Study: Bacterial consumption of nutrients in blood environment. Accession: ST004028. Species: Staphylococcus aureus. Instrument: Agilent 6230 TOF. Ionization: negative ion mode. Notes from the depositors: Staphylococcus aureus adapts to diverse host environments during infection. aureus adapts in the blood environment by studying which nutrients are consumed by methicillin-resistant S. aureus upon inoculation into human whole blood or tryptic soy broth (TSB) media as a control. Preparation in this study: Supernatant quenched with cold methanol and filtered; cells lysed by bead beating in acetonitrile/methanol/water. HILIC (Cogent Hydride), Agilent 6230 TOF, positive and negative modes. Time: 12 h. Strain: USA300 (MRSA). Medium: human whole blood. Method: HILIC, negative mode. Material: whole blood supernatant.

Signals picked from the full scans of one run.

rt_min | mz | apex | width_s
3.44 | 201.045 | 9.1e3 | 7
3.44 | 607.126 | 8.2e3 | 16
3.44 | 445.129 | 6.9e3 | 14
3.44 | 240.935 | 6.7e3 | 7
3.44 | 717.053 | 6.3e3 | 17
3.45 | 154.926 | 2.7e4 | 87
3.45 | 171.056 | 2.1e4 | 83
3.45 | 173.044 | 1.2e4 | 39
3.45 | 597.097 | 1.1e4 | 16
3.45 | 239.040 | 9.8e3 | 16
3.45 | 212.009 | 9.4e3 | 6
3.45 | 299.149 | 9.0e3 | 6
3.45 | 779.053 | 7.6e3 | 18
3.45 | 166.015 | 7.6e3 | 38
3.45 | 815.345 | 6.3e3 | 14
3.45 | 661.094 | 6.1e3 | 16
3.45 | 236.091 | 5.9e3 | 8
3.47 | 197.997 | 1.4e4 | 18
3.47 | 235.091 | 1.2e4 | 65
3.47 | 202.093 | 8.7e3 | 96
3.47 | 205.030 | 6.4e3 | 38
3.47 | 138.888 | 6.2e3 | 52
3.47 | 223.039 | 6.1e3 | 9
3.49 | 235.961 | 2.2e4 | 14
3.49 | 137.965 | 8.2e3 | 9
3.49 | 599.094 | 7.2e3 | 16
3.49 | 288.928 | 6.8e3 | 13
3.50 | 317.033 | 8.3e3 | 14
3.50 | 551.364 | 7.4e3 | 77
3.50 | 369.115 | 7.2e3 | 18
3.50 | 200.018 | 5.9e3 | 15
3.52 | 195.040 | 1.2e4 | 15
3.52 | 250.060 | 8.4e3 | 8
3.54 | 230.008 | 2.1e4 | 18
3.54 | 282.978 | 1.7e4 | 16
3.54 | 341.194 | 7.6e3 | 8
3.55 | 157.978 | 1.4e4 | 30
3.55 | 174.962 | 9.1e3 | 9
3.55 | 254.918 | 9.1e3 | 7
3.55 | 175.041 | 8.4e3 | 9
3.55 | 268.903 | 8.0e3 | 90
3.55 | 382.098 | 6.9e3 | 19
3.55 | 149.014 | 6.8e3 | 9
3.55 | 383.141 | 6.5e3 | 42
3.55 | 679.393 | 6.3e3 | 48
3.55 | 466.258 | 6.0e3 | 56
3.55 | 190.021 | 5.9e3 | 25
3.57 | 183.025 | 8.3e3 | 24
3.57 | 299.150 | 7.7e3 | 20
3.59 | 341.200 | 8.0e3 | 8
3.59 | 218.960 | 7.9e3 | 15
3.59 | 975.604 | 6.4e3 | 40
3.60 | 309.994 | 1.1e4 | 16
3.60 | 168.835 | 7.4e3 | 72
3.60 | 224.042 | 7.1e3 | 18
3.60 | 500.281 | 6.6e3 | 14
3.60 | 418.081 | 6.1e3 | 18
3.60 | 236.093 | 6.0e3 | 8
3.62 | 480.307 | 1.1e4 | 16
3.62 | 764.479 | 7.7e3 | 34
3.62 | 390.862 | 7.2e3 | 18
3.64 | 111.868 | 9.9e3 | 6
3.64 | 277.075 | 8.2e3 | 13
3.64 | 236.090 | 6.4e3 | 21
3.65 | 235.958 | 2.8e4 | 32
3.65 | 130.956 | 2.5e4 | 89
3.65 | 626.546 | 1.3e4 | 50
3.65 | 116.952 | 1.1e4 | 73
3.65 | 578.285 | 6.4e3 | 10
3.65 | 402.118 | 5.8e3 | 15
3.67 | 763.476 | 2.3e4 | 34
3.67 | 439.237 | 1.2e4 | 69
3.67 | 572.499 | 1.1e4 | 71
3.67 | 600.526 | 7.8e3 | 59
3.67 | 164.005 | 6.1e3 | 19
3.69 | 92.927 | 1.6e4 | 101
3.69 | 478.294 | 1.1e4 | 15
3.69 | 379.153 | 6.2e3 | 5
3.69 | 137.963 | 5.8e3 | 16
3.70 | 197.958 | 1.2e4 | 11
3.70 | 277.904 | 8.8e3 | 20
3.72 | 116.926 | 2.0e4 | 58
3.72 | 215.919 | 1.2e4 | 60
3.72 | 270.915 | 1.0e4 | 17
3.72 | 172.832 | 8.6e3 | 56
3.74 | 571.496 | 2.4e4 | 79
3.74 | 116.929 | 2.2e4 | 28
3.74 | 599.522 | 2.2e4 | 59
3.74 | 216.031 | 1.1e4 | 24
3.74 | 573.494 | 1.1e4 | 69
3.74 | 174.966 | 9.1e3 | 14
3.74 | 243.937 | 6.5e3 | 32
3.74 | 193.021 | 6.5e3 | 12
3.75 | 293.049 | 1.2e4 | 6
3.75 | 284.964 | 9.5e3 | 21
3.75 | 267.117 | 9.3e3 | 9
3.75 | 1037.984 | 8.1e3 | 4
3.75 | 201.046 | 7.7e3 | 29
3.75 | 374.876 | 7.6e3 | 15
3.75 | 341.197 | 6.6e3 | 27
